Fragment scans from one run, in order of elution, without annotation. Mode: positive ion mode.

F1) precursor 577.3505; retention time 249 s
mz  Relative intensity
103.056  20.7
107.051  44.0
133.064  48.7
144.097  18.2
146.060  17.8
157.067  100.0
159.081  56.7
159.116  18.9
185.098  44.4
197.098  44.7
227.149  29.4
253.156  48.0
271.168  40.4
287.119  20.4
289.183  56.0
296.146  19.3
326.173  17.8
326.676  24.0

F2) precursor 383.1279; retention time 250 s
mz  Relative intensity
107.051  21.8
109.040  12.3
114.038  67.4
125.034  24.3
126.041  10.7
137.035  31.2
141.998  11.7
154.032  13.0
160.044  100.0
161.044  13.9
172.043  15.9
179.083  10.2
183.041  17.2
184.038  8.7
190.031  9.3
211.052  21.9
213.071  22.3
229.064  18.9

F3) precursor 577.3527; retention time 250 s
mz  Relative intensity
133.065  44.9
134.068  20.4
145.064  20.2
147.079  26.1
156.855  20.2
157.066  65.3
158.070  27.1
159.080  80.9
161.099  26.9
167.085  22.0
197.097  47.9
201.132  31.4
213.125  17.5
227.147  40.9
253.159  100.0
254.162  37.1
271.167  44.4
289.185  26.6

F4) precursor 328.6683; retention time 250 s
mz  Relative intensity
105.071  25.9
117.079  17.5
133.065  79.2
157.067  100.0
158.064  31.0
159.080  99.4
160.086  30.7
163.050  17.2
165.064  22.6
181.061  24.1
183.083  24.1
197.100  25.9
201.129  19.6
212.115  27.4
213.132  20.5
227.145  27.1
253.157  26.8
254.165  18.7

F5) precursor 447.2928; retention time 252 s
mz  Relative intensity
123.094  17.4
150.947  14.6
162.075  16.6
185.172  15.8
202.062  17.0
233.069  26.9
237.146  14.2
262.177  20.2
284.102  16.6
284.189  17.8
286.149  19.4
308.217  14.2
335.151  18.2
346.234  15.4
353.890  14.2
363.153  20.2
426.097  14.6
447.290  100.0

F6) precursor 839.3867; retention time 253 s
mz  Relative intensity
144.085  19.6
193.071  23.9
216.953  20.1
237.106  25.4
336.008  25.8
339.967  21.5
364.846  20.1
492.271  30.6
504.234  21.1
515.162  19.6
533.019  21.5
560.435  19.6
623.092  20.6
626.315  25.4
775.340  19.1
779.360  44.0
808.008  19.1
839.378  100.0

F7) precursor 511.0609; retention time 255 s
mz  Relative intensity
148.062  2.5
160.063  1.3
216.953  100.0
217.955  7.8
225.103  1.3
257.092  2.0
352.007  88.0
353.007  13.5
394.016  1.8
395.016  1.0
452.021  3.6
480.015  2.7
511.056  2.2

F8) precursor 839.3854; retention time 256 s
mz  Relative intensity
144.081  17.4
241.153  14.1
323.185  14.4
341.196  16.8
379.106  16.8
428.084  15.7
515.591  19.6
564.220  15.5
613.299  14.1
659.318  14.6
691.411  15.7
712.312  14.6
719.349  15.7
737.359  29.8
738.362  20.7
770.460  15.5
779.370  55.0
839.387  100.0

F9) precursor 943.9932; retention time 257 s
mz  Relative intensity
246.090  89.6
295.079  75.0
321.074  72.9
332.025  60.4
386.838  77.1
404.473  72.9
462.924  100.0
469.171  75.0
469.770  91.7
514.860  91.7
523.868  83.3
533.009  70.9
549.282  75.0
607.674  68.8
700.500  70.9
705.640  85.4
790.952  81.2
804.641  60.4

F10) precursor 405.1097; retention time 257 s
mz  Relative intensity
114.036  85.7
115.021  44.9
160.047  46.9
182.020  40.8
202.099  45.9
208.038  43.9
208.113  41.8
210.067  43.9
225.099  41.8
237.137  43.9
241.104  41.8
255.119  42.8
255.161  50.0
265.115  56.1
317.153  54.1
327.131  100.0
359.227  42.8
362.903  42.8

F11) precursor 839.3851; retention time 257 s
mz  Relative intensity
108.091  20.9
135.103  18.3
144.088  21.6
194.087  23.0
282.876  17.6
292.126  20.1
337.140  18.3
356.155  20.9
416.871  19.1
428.879  17.3
520.012  19.1
523.968  19.1
589.284  18.3
687.330  16.9
702.329  17.3
779.361  26.3
780.350  31.3
839.386  100.0

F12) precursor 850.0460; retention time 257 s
mz  Relative intensity
154.128  25.7
175.907  22.9
175.985  25.7
194.942  24.6
223.150  25.7
236.964  29.5
303.022  23.5
336.987  27.3
396.024  24.6
405.779  22.9
451.971  22.4
469.844  24.6
495.393  25.7
561.826  23.5
675.985  31.7
678.172  31.2
807.995  100.0
823.386  32.3

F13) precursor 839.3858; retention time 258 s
mz  Relative intensity
281.162  12.0
341.192  15.4
366.228  10.6
542.261  11.0
553.161  10.8
565.976  11.8
585.288  16.2
660.357  13.1
719.332  15.1
720.336  11.2
737.342  15.4
747.361  18.5
761.371  13.1
779.368  41.5
779.434  12.5
780.366  22.8
821.364  10.8
839.382  100.0

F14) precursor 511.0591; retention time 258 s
mz  Relative intensity
137.987  22.4
160.045  36.8
183.015  17.4
188.043  19.4
216.949  96.5
241.036  20.4
255.100  23.9
261.137  19.4
276.115  22.9
295.099  30.3
297.099  20.4
313.016  21.9
334.984  16.9
352.006  100.0
364.026  16.9
419.089  21.4
431.517  34.8
473.838  23.9

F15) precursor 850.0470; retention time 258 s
mz  Relative intensity
149.063  23.0
154.123  21.5
191.966  21.1
288.151  21.5
319.921  38.3
409.931  22.0
432.949  20.1
451.935  20.6
462.988  22.5
595.703  20.6
675.973  21.1
693.980  20.1
779.363  21.1
790.801  28.2
807.997  100.0
808.984  56.9
809.180  23.9
809.999  24.4

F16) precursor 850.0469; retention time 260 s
mz  Relative intensity
299.921  18.5
317.947  19.4
324.277  19.0
358.122  19.4
414.911  18.0
431.988  25.6
434.304  20.4
451.941  22.3
472.189  18.0
543.959  21.8
609.869  22.8
677.017  19.9
735.919  19.4
772.439  19.4
781.476  20.8
808.003  100.0
808.999  25.6
848.382  31.8

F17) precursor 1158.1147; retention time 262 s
mz  Relative intensity
212.012  10.3
230.282  11.8
236.160  7.8
237.110  100.0
238.116  28.8
239.087  10.1
241.064  9.1
302.316  8.2
468.934  8.6
546.906  9.5
616.794  14.3
691.045  7.8
726.989  9.7
783.174  8.2
793.713  10.1
825.356  9.1
849.963  9.3
945.981  8.2

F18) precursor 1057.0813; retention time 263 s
mz  Relative intensity
114.105  48.7
136.072  31.8
201.098  31.8
393.991  26.6
414.258  30.5
482.210  26.0
523.844  24.7
579.680  31.2
647.370  31.2
649.392  23.4
763.415  28.6
846.699  25.3
869.002  24.7
899.200  23.4
941.963  22.7
944.000  100.0
947.996  28.6
963.958  27.3

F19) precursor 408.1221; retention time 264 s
mz  Relative intensity
103.870  17.5
111.144  16.8
114.036  45.6
114.062  18.6
115.023  18.6
142.001  20.1
157.050  15.7
159.165  15.7
160.043  100.0
161.060  20.4
167.816  25.2
169.048  18.2
211.059  28.1
218.024  15.7
227.002  16.8
258.113  16.4
268.133  15.7
289.167  16.4

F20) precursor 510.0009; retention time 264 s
mz  Relative intensity
85.095  52.2
150.058  40.2
166.157  57.6
183.025  43.5
192.902  34.8
246.021  33.7
267.098  41.3
312.171  33.7
334.128  42.4
347.999  47.8
352.006  100.0
353.003  73.9
357.249  46.7
392.885  43.5
409.085  56.5
450.204  45.7
493.260  34.8
507.348  71.7

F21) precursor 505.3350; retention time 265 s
mz  Relative intensity
120.985  6.5
123.118  5.7
134.092  6.2
144.085  6.0
159.117  6.0
171.070  6.3
184.804  6.0
207.026  5.6
221.856  5.7
250.928  5.9
293.079  6.2
308.193  6.3
396.432  6.0
425.522  5.4
477.032  5.9
481.092  5.4
500.327  6.3
505.335  100.0

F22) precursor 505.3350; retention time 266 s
mz  Relative intensity
202.079  5.6
243.903  4.9
273.140  4.5
301.178  4.3
306.194  4.2
313.206  3.9
331.840  5.6
350.264  5.2
356.828  4.6
365.775  4.6
369.434  5.0
395.901  4.9
421.247  4.9
480.525  4.3
483.185  4.3
490.837  4.1
498.717  5.0
505.333  100.0

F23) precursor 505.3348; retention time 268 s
mz  Relative intensity
115.002  5.0
129.103  5.3
155.110  5.8
172.126  4.8
192.924  6.3
206.991  5.7
218.133  6.5
223.947  5.3
262.964  6.2
316.862  4.7
357.042  5.8
377.890  5.6
408.148  6.0
444.827  5.7
470.145  6.8
473.297  5.1
503.609  5.3
505.334  100.0

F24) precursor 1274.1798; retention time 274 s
mz  Relative intensity
194.967  39.3
250.175  38.4
335.144  35.7
337.908  34.8
353.180  90.2
354.177  62.5
366.018  54.4
371.165  33.0
384.071  37.5
534.691  38.4
585.921  38.4
596.811  37.5
821.700  40.2
881.059  32.2
890.080  36.6
943.978  100.0
998.389  33.0
1023.479  51.8

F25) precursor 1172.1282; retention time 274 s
mz  Relative intensity
135.004  12.0
191.140  11.5
209.012  10.1
250.174  31.2
250.909  10.1
251.125  100.0
252.128  48.0
253.133  11.2
446.138  11.7
680.984  9.3
784.355  12.0
797.891  9.6
802.011  11.2
850.822  9.6
889.628  10.4
943.958  24.8
944.964  11.7
945.142  12.0

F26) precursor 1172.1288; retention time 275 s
mz  Relative intensity
80.930  12.4
143.055  15.0
199.900  13.9
233.774  14.7
250.178  21.7
251.125  100.0
251.182  13.9
252.128  20.2
253.147  16.8
267.072  15.3
290.020  12.4
634.039  18.5
686.375  13.9
762.832  16.2
771.846  12.4
786.273  16.5
943.990  25.1
945.008  21.4

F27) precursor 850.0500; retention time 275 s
mz  Relative intensity
195.123  15.2
221.026  17.8
254.970  17.8
257.122  16.7
302.946  15.2
319.932  15.2
393.201  16.7
409.214  16.4
413.246  16.4
462.004  15.2
482.018  15.2
613.092  16.0
619.540  17.1
645.285  16.0
675.977  37.9
807.885  19.0
807.995  100.0
809.001  50.5

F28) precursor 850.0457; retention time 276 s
mz  Relative intensity
196.014  13.2
280.954  13.2
288.000  12.2
339.941  12.9
418.702  11.9
451.933  11.9
464.981  11.9
506.771  11.6
536.820  12.9
543.960  14.4
572.043  11.6
675.988  28.6
700.868  11.9
807.363  13.2
807.995  100.0
808.996  41.5
809.010  13.4
809.029  16.0

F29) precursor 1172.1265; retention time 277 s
mz  Relative intensity
59.071  7.7
207.132  8.7
220.139  9.7
235.989  8.3
238.143  10.1
250.174  12.6
251.079  11.6
251.125  100.0
252.128  46.8
253.133  16.1
415.872  7.7
462.123  8.1
524.532  7.7
627.461  7.7
829.735  10.4
855.135  9.5
943.992  17.4
945.959  8.5

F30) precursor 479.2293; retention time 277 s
mz  Relative intensity
80.903  14.3
142.021  14.3
203.121  15.7
210.128  57.1
225.143  14.6
236.111  14.3
240.851  16.0
245.194  15.1
250.178  94.0
251.127  100.0
251.179  26.3
252.117  16.0
266.156  98.3
267.092  14.3
267.155  42.8
281.104  16.9
293.058  16.3
358.134  16.6

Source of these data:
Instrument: maXis
Study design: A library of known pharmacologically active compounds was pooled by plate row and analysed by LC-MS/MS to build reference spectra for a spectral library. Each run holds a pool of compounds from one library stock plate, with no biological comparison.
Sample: dose: 10 µM; run type: standard; extract: methanol
Title: NIH Pharmacologically Active Library
Repository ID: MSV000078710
